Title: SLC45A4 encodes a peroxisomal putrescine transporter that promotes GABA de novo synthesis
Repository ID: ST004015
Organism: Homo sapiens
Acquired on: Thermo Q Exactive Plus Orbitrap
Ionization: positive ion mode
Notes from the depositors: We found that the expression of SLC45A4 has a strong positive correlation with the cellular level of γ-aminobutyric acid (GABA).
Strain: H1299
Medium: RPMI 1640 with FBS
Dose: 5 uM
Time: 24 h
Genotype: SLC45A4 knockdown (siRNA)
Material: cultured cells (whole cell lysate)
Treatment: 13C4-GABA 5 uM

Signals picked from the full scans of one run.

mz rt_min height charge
884.609 2.11 9.4e4 -
876.557 2.11 8.8e4 -
640.678 2.11 8.2e4 -
343.295 2.11 8.2e4 -
690.505 2.11 7.6e4 -
764.520 2.11 7.2e4 -
480.344 2.11 6.7e4 -
780.588 2.11 6.7e4 -
508.375 2.11 6.7e4 -
550.350 2.11 6.2e4 -
186.221 2.11 6.0e4 -
636.495 2.11 6.0e4 -
112.112 2.11 5.9e4 -
166.048 2.11 5.9e4 -
550.386 2.11 5.3e4 -
863.631 2.12 2.1e5 -
788.541 2.12 1.6e5 1
415.425 2.12 1.5e5 -
813.680 2.12 1.5e5 1
244.263 2.12 1.4e5 -
401.410 2.12 1.3e5 -
344.227 2.12 1.2e5 -
391.777 2.12 1.1e5 -
385.753 2.12 1.1e5 -
716.557 2.12 1.1e5 -
804.550 2.12 1.0e5 1
174.149 2.12 8.3e4 -
814.556 2.12 7.6e4 -
84.064 2.12 4.9e4 -
412.777 2.12 2.1e5 2
345.328 2.12 1.6e5 -
790.557 2.12 1.4e5 1
387.394 2.12 1.3e5 -
692.523 2.12 1.2e5 -
222.232 2.12 1.0e5 -
132.106 2.12 9.0e4 -
795.570 2.12 8.5e4 -
793.556 2.12 8.1e4 -
679.508 2.12 8.1e4 -
763.531 2.12 7.7e4 -
220.177 2.12 7.2e4 -
201.204 2.12 7.1e4 -
690.563 2.12 6.6e4 -
478.763 2.12 6.6e4 -
793.591 2.12 6.0e4 -
279.101 2.12 5.7e4 -
544.338 2.12 5.5e4 -
837.546 2.12 5.3e4 -
844.651 2.13 1.3e5 -
398.761 2.13 1.3e5 2
840.573 2.13 1.0e5 -
858.550 2.13 9.3e4 -
316.001 2.13 8.1e4 -
838.557 2.13 7.5e4 -
882.601 2.13 6.5e4 -
239.977 2.13 5.5e4 -
725.557 2.13 8.4e4 -
386.255 2.13 5.6e4 -
185.059 2.14 5.1e4 -
298.096 2.14 2.0e5 -
176.989 2.14 1.0e5 -
81.026 2.15 6.6e4 -
200.042 2.15 6.2e4 -
133.086 2.15 5.5e4 -
259.042 2.15 4.8e4 -
202.038 2.15 2.0e5 -
186.024 2.15 5.5e4 -
226.180 2.16 2.5e5 1
120.048 2.16 1.8e5 -
266.172 2.16 8.2e4 -
80.021 2.17 2.2e5 -
203.223 2.17 6.2e4 -
289.248 2.17 5.4e4 -
122.547 2.17 4.4e4 -
84.064 2.17 4.3e4 -
229.199 2.17 3.6e4 -
302.243 2.17 1.3e5 -
130.086 2.17 1.1e5 -
239.175 2.17 6.5e4 -
211.012 2.18 6.6e4 -
89.060 2.18 5.9e4 -
72.081 2.18 5.8e4 -
252.159 2.19 4.7e4 -
98.060 2.19 4.0e4 -
196.154 2.20 7.6e4 -
167.154 2.20 4.1e4 -
173.078 2.20 2.4e5 -
179.995 2.20 3.6e4 -
320.957 2.21 3.5e4 -
444.379 2.21 1.2e5 1
207.081 2.21 6.0e4 -
352.305 2.21 3.4e4 -
341.012 2.22 5.0e4 -
286.248 2.22 3.8e4 -
373.175 2.22 3.5e4 -
186.148 2.22 3.4e4 -
208.024 2.23 9.2e4 -
407.283 2.23 3.7e4 -
125.107 2.23 1.3e5 -
80.989 2.23 4.1e4 -
